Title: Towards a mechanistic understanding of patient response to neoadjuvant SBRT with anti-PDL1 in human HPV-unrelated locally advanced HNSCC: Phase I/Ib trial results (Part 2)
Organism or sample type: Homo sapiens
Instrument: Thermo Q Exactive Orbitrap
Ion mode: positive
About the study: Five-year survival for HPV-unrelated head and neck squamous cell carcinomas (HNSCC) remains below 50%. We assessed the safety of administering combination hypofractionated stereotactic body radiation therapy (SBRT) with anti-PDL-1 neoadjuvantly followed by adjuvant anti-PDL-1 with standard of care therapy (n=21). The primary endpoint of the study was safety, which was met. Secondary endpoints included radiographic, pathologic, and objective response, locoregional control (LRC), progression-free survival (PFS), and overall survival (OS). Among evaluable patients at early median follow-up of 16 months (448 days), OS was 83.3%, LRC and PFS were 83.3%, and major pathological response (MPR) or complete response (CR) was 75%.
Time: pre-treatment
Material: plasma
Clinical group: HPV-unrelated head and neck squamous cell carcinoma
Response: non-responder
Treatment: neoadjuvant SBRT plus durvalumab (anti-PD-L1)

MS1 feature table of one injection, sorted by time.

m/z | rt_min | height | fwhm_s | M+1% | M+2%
95.085 | 1.86 | 5.9e4 | 4 | - | -
229.143 | 1.86 | 5.0e4 | 3 | - | -
72.081 | 1.86 | 3.1e4 | 2 | - | -
112.520 | 1.86 | 2.7e5 | 4 | - | -
81.045 | 1.86 | 2.6e5 | 9 | - | -
89.507 | 1.86 | 2.5e5 | 7 | - | -
114.016 | 1.86 | 1.4e5 | 8 | - | -
145.122 | 1.86 | 9.7e4 | 2 | - | -
85.067 | 1.86 | 7.9e4 | 4 | - | -
480.015 | 1.86 | 7.9e4 | 4 | - | -
128.107 | 1.86 | 7.4e4 | 5 | - | -
219.138 | 1.86 | 5.8e4 | 2 | - | -
151.075 | 1.86 | 3.8e4 | 3 | - | -
91.008 | 1.86 | 3.7e4 | 2 | - | -
360.274 | 1.87 | 2.5e5 | 1 | - | -
430.315 | 1.87 | 2.0e5 | 1 | - | -
132.035 | 1.87 | 1.8e5 | 5 | - | -
95.060 | 1.87 | 1.5e5 | 8 | - | -
199.169 | 1.87 | 1.4e5 | 2 | - | -
322.099 | 1.87 | 1.2e5 | 1 | - | -
127.112 | 1.87 | 1.1e5 | 5 | - | -
133.530 | 1.87 | 1.1e5 | 7 | - | -
368.020 | 1.87 | 8.9e4 | 5 | - | -
223.169 | 1.87 | 6.5e4 | 3 | - | -
324.994 | 1.87 | 4.1e4 | 2 | - | -
232.985 | 1.87 | 3.7e4 | 4 | - | -
185.988 | 1.87 | 3.4e4 | 1 | - | -
110.522 | 1.88 | 1.5e5 | 3 | - | -
208.015 | 1.88 | 1.4e5 | 8 | - | -
588.235 | 1.88 | 1.0e5 | 4 | - | -
94.065 | 1.88 | 5.7e4 | 2 | - | -
231.039 | 1.88 | 5.1e4 | 2 | - | -
207.159 | 1.88 | 4.6e4 | 3 | - | -
416.072 | 1.88 | 2.3e5 | 1 | - | -
113.518 | 1.88 | 9.6e4 | 6 | - | -
189.979 | 1.88 | 9.4e4 | 2 | - | -
295.648 | 1.88 | 8.0e4 | 3 | - | -
103.086 | 1.88 | 7.8e4 | 3 | - | -
190.071 | 1.88 | 6.9e4 | 2 | - | -
142.123 | 1.88 | 6.3e4 | 7 | - | -
316.659 | 1.88 | 5.9e4 | 3 | - | -
382.271 | 1.88 | 4.1e4 | 6 | - | -
370.015 | 1.88 | 2.8e4 | 3 | - | -
524.299 | 1.89 | 3.4e5 | 3 | 92 | -
207.017 | 1.89 | 2.4e5 | 8 | 11 | -
176.071 | 1.89 | 1.9e5 | 2 | - | -
546.354 | 1.89 | 1.4e5 | 6 | - | -
478.327 | 1.89 | 1.2e5 | 4 | - | -
124.999 | 1.89 | 1.2e5 | 2 | - | -
589.234 | 1.89 | 1.1e5 | 3 | - | -
599.262 | 1.89 | 9.1e4 | 3 | - | -
759.635 | 1.89 | 9.0e4 | 11 | - | -
327.992 | 1.89 | 8.4e4 | 6 | - | -
104.105 | 1.89 | 8.0e4 | 4 | - | -
841.340 | 1.89 | 7.7e4 | 3 | - | -
767.349 | 1.89 | 6.3e4 | 1 | - | -
326.994 | 1.89 | 5.6e4 | 3 | - | -
130.065 | 1.89 | 5.1e4 | 1 | - | -
281.165 | 1.89 | 4.3e4 | 4 | - | -
272.684 | 1.89 | 4.2e4 | 2 | - | -
299.269 | 1.89 | 3.9e4 | 3 | - | -
115.076 | 1.89 | 3.5e4 | 3 | - | -
330.263 | 1.89 | 2.8e5 | 2 | - | -
306.151 | 1.89 | 1.9e5 | 3 | 45 | -
185.115 | 1.89 | 1.3e5 | 2 | - | -
598.264 | 1.89 | 1.1e5 | 3 | - | -
212.164 | 1.89 | 1.0e5 | 2 | - | -
706.335 | 1.89 | 9.9e4 | 4 | 49 | -
772.465 | 1.89 | 9.1e4 | 2 | 65 | -
307.149 | 1.89 | 8.5e4 | 3 | - | -
408.247 | 1.89 | 7.4e4 | 4 | - | -
136.062 | 1.89 | 7.1e4 | 7 | - | -
626.353 | 1.89 | 5.7e4 | 2 | - | -
422.261 | 1.89 | 4.3e4 | 2 | - | -
764.521 | 1.89 | 4.1e4 | 6 | - | -
257.222 | 1.90 | 7.1e4 | 1 | - | -
99.959 | 1.90 | 2.5e4 | 3 | - | -
386.289 | 1.90 | 3.2e5 | 2 | 21 | -
318.657 | 1.90 | 2.5e5 | 3 | 49 | -
366.263 | 1.90 | 1.3e5 | 2 | - | -
298.646 | 1.90 | 1.2e5 | 4 | - | -
104.107 | 1.90 | 9.5e4 | 5 | - | -
271.274 | 1.90 | 9.2e4 | 1 | - | -
125.000 | 1.90 | 8.3e4 | 2 | - | -
240.232 | 1.90 | 8.0e4 | 2 | - | -
132.055 | 1.90 | 7.9e4 | 7 | - | -
534.295 | 1.90 | 5.3e4 | 5 | - | -
180.159 | 1.90 | 4.7e4 | 2 | - | -
355.075 | 1.90 | 4.6e4 | 1 | - | -
213.141 | 1.90 | 4.5e4 | 3 | - | -
166.026 | 1.90 | 4.3e4 | 2 | - | -
686.595 | 1.90 | 3.6e4 | 4 | - | -
701.379 | 1.90 | 3.5e4 | 2 | - | -
318.300 | 1.91 | 1.9e5 | 1 | - | -
482.324 | 1.91 | 1.7e5 | 7 | - | -
590.232 | 1.91 | 1.2e5 | 4 | - | -
215.128 | 1.91 | 9.5e4 | 8 | - | -
164.136 | 1.91 | 7.5e4 | 4 | - | -
211.169 | 1.91 | 7.1e4 | 2 | - | -
354.931 | 1.91 | 6.8e4 | 6 | - | -
